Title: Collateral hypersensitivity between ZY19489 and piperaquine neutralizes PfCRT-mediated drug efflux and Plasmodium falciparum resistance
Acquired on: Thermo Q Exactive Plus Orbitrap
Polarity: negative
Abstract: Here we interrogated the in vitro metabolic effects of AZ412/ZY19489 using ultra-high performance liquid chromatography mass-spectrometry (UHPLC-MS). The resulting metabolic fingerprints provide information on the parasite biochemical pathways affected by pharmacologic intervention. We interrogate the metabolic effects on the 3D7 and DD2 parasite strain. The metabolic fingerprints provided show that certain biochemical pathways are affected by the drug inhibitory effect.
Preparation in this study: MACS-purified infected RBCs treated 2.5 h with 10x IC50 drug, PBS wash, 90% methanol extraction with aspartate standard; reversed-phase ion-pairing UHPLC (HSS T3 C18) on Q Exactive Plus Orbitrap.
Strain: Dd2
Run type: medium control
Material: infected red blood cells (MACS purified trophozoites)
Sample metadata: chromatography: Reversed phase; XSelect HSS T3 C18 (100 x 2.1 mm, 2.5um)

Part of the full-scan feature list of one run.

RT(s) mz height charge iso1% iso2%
2 87.045 5.3e6 - - -
6 140.108 6.4e5 - - -
7 87.045 5.0e6 - - -
8 141.017 8.1e5 - - -
9 87.045 5.8e6 - - -
9 141.092 7.7e5 - - -
11 87.045 4.8e6 - - -
14 87.045 6.4e6 - - -
14 156.103 1.4e6 - - -
14 155.071 1.2e6 - - -
14 159.102 1.1e6 - - -
14 141.092 7.9e5 - - -
14 157.087 7.6e5 - - -
16 87.045 4.8e6 - - -
17 87.045 5.4e6 - - -
18 87.045 4.8e6 - - -
21 87.045 5.3e6 - - -
24 87.045 3.8e6 - - -
25 87.045 4.6e6 - - -
31 87.045 5.2e6 - - -
44 87.045 5.4e6 - - -
47 159.102 1.4e6 - - -
47 155.071 1.2e6 - - -
47 157.087 9.7e5 - - -
47 141.092 7.6e5 - - -
49 201.025 1.9e6 1 7 14
50 141.017 2.5e6 - - -
53 141.017 1.9e7 - - -
57 141.017 3.1e7 - - -
63 87.045 5.2e6 - - -
67 87.045 5.7e6 - - -
73 141.017 7.1e7 - - -
73 715.039 2.9e6 - - -
74 141.017 7.0e7 1 0 -
74 797.042 1.3e6 - - -
77 87.045 5.2e6 - - -
77 305.023 2.3e7 1 9 1
77 469.029 9.2e6 1 12 2
77 551.032 6.4e6 1 14 3
77 633.036 4.1e6 1 16 4
77 403.000 1.3e6 1 11 8
77 291.007 1.1e6 1 8 -
77 485.003 1.0e6 1 15 6
77 567.006 9.1e5 1 16 7
77 649.010 7.5e5 - - -
77 209.004 7.2e5 1 7 -
78 141.017 9.7e7 1 0 1
78 223.020 2.1e7 1 7 1
78 387.026 1.5e7 1 12 2
78 87.045 4.8e6 - - -
78 142.020 4.5e6 1 1 1
78 127.001 1.5e6 1 5 -
78 320.997 1.3e6 1 10 7
78 156.991 9.6e5 - - -
78 169.048 9.1e5 1 7 -
78 127.996 8.2e5 - - -
78 373.011 7.7e5 - - -
78 173.104 5.1e6 1 6 -
78 255.107 3.0e6 1 11 -
78 337.111 1.5e6 1 10 -
78 419.114 1.1e6 1 15 -
78 179.056 8.1e5 1 6 -
78 501.117 7.8e5 1 14 -
79 186.038 1.7e6 1 6 -
79 213.049 1.5e6 1 6 -
79 154.062 7.4e5 1 8 -
80 239.077 1.8e6 1 10 -
80 155.071 9.8e5 - - -
80 157.087 7.4e5 - - -
81 87.045 5.7e6 1 4 -
81 200.054 2.6e6 1 7 -
81 131.046 2.3e6 1 5 -
81 118.051 2.1e6 1 5 -
81 130.051 2.1e6 1 7 6
81 156.103 1.4e6 1 9 -
81 104.035 8.5e5 - - -
81 145.062 6.9e5 1 6 -
81 239.017 6.6e5 1 7 9
81 212.054 9.7e5 1 9 -
82 87.045 4.5e6 - - -
83 164.039 1.0e6 1 6 5
84 141.017 2.2e7 - - -
85 114.056 2.9e6 - - -
87 141.017 1.9e7 - - -
87 278.062 6.6e5 1 9 -
87 308.208 6.3e5 - - -
87 196.059 1.9e6 1 9 1
88 141.017 1.6e7 - - -
89 114.056 3.8e6 1 6 -
93 87.045 4.8e6 - - -
97 141.017 1.2e7 - - -
97 116.072 1.8e6 - - -
99 116.072 1.3e7 1 6 -
100 198.075 2.4e6 - - -
100 255.133 1.7e6 1 11 -
108 141.017 6.2e6 - - -
109 87.045 4.5e6 - - -
113 87.045 4.6e6 - - -
114 141.017 4.5e6 - - -
116 87.045 4.7e6 - - -
117 87.045 4.4e6 - - -
120 87.045 4.0e6 - - -
122 148.044 1.7e6 - - -
122 87.045 4.5e6 - - -
125 148.044 4.2e6 1 5 4
128 87.045 4.1e6 - - -
130 141.017 2.6e6 - - -
133 87.045 4.4e6 - - -
133 141.092 6.6e5 - - -
139 87.045 4.7e6 - - -
141 141.017 2.0e6 - - -
144 87.045 4.6e6 - - -
146 87.045 4.4e6 - - -
150 130.087 8.2e5 - - -
154 131.090 1.9e6 - - -
154 157.062 1.5e6 1 6 -
156 130.087 2.7e7 1 0 1
157 130.087 2.9e7 1 0 1
157 131.090 2.3e6 1 4 -
157 283.164 1.1e6 1 13 -
162 87.045 3.7e6 - - -
164 87.045 4.5e6 - - -
167 87.045 3.4e6 - - -
169 283.164 1.2e6 1 13 -
169 261.182 7.9e5 1 13 -
170 130.087 3.1e7 1 0 1
170 87.045 4.2e6 - - -
171 131.090 2.5e6 - - -
172 87.045 4.1e6 - - -
172 87.045 4.4e6 - - -
174 87.045 3.5e6 - - -
175 87.045 4.3e6 - - -
176 116.928 6.6e5 - - -
177 87.045 4.0e6 - - -
178 180.066 1.2e7 1 10 1
178 361.141 1.2e6 1 20 -
178 383.122 7.9e5 1 18 -
180 87.045 4.4e6 - - -
184 146.046 1.2e6 - - -
186 146.046 2.2e6 - - -
187 87.045 4.7e6 - - -
196 146.046 3.4e6 - - -
200 87.045 4.6e6 - - -
202 141.017 1.1e6 1 5 -
205 146.046 3.3e6 - - -
209 146.046 5.2e6 - - -
211 146.046 1.3e7 - - -
211 87.045 4.2e6 - - -
212 132.030 2.3e6 - - -
213 147.049 7.8e5 1 2 -
214 146.046 1.3e7 1 0 1
216 87.045 3.9e6 - - -
218 132.030 3.9e6 - - -
220 132.030 3.9e6 - - -
221 87.045 4.3e6 - - -
224 132.030 3.4e6 - - -
226 132.030 3.5e6 - - -
228 87.045 3.3e6 - - -
229 87.045 4.0e6 - - -
232 132.030 3.3e6 - - -
232 87.045 3.2e6 - - -
239 87.045 3.5e6 - - -
240 132.030 9.0e6 - - -
244 132.030 1.3e7 1 0 1
244 287.050 7.1e5 1 8 2
244 133.033 6.4e5 1 17 -
246 87.045 4.1e6 - - -
249 87.045 3.3e6 - - -
253 87.045 3.6e6 - - -
255 87.045 4.1e6 - - -
259 87.045 3.4e6 - - -
263 87.045 3.6e6 - - -
265 87.045 3.6e6 - - -
271 87.045 3.8e6 - - -
277 87.045 3.4e6 - - -
279 87.045 4.2e6 - - -
283 87.045 4.3e6 - - -
286 87.045 3.4e6 - - -
289 87.045 3.9e6 - - -
295 87.045 3.6e6 - - -
296 141.017 1.0e6 - - -
339 152.002 1.2e6 1 3 5
353 207.077 6.5e5 1 11 -
356 195.811 4.0e6 - - -
356 199.805 2.3e6 - - -
359 201.802 6.5e5 1 2 -
366 87.045 3.8e6 - - -
370 87.045 3.6e6 - - -
373 87.045 3.7e6 - - -
382 87.045 3.7e6 - - -
384 164.072 3.5e6 - - -
384 197.808 7.1e6 - - -
384 195.811 5.8e6 - - -
384 199.805 3.4e6 1 3 22
387 164.072 5.8e6 1 10 1
398 87.045 3.1e6 - - -
407 87.045 2.5e6 - - -
410 200.098 2.3e6 1 9 67
413 96.970 9.8e5 - - -
414 132.946 1.0e6 - - -
